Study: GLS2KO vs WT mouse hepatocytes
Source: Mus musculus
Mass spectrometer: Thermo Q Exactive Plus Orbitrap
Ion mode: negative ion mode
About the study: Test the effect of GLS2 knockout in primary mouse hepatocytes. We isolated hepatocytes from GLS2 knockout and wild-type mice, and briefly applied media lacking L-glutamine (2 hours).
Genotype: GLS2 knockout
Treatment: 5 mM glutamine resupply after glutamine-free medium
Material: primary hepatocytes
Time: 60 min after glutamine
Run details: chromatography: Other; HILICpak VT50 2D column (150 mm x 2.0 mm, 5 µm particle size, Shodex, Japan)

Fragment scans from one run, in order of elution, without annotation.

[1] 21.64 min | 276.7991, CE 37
126.9050	100
276.7994	83

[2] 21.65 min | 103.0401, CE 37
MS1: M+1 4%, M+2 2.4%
59.0136	100
103.0403	7

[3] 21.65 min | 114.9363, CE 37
51.9681	4
82.0031	4
114.9363	100

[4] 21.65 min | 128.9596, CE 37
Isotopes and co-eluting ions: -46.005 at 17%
52.5670	75
59.8336	79
68.6162	79
72.5462	100
72.9981	77

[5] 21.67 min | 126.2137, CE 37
51.6622	27
57.7535	24
72.1334	24
100.3877	30
126.2105	100

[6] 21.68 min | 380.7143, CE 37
126.9051	100
380.7148	13

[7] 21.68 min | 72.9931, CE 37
56.7518	32
66.3797	32
72.9933	100

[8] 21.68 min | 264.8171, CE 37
98.9492	100
100.4787	6
126.9049	59
131.3682	6
153.7072	5
158.8310	5

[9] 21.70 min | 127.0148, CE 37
126.9049	100

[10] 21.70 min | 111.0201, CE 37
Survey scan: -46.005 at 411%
50.1802	62
61.2231	56
65.0768	61
73.5352	53
79.6876	67
99.4771	56
111.0200	100

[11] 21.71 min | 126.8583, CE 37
126.9051	100

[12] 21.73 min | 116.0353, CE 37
76.6689	9
89.0145	100
93.9906	8
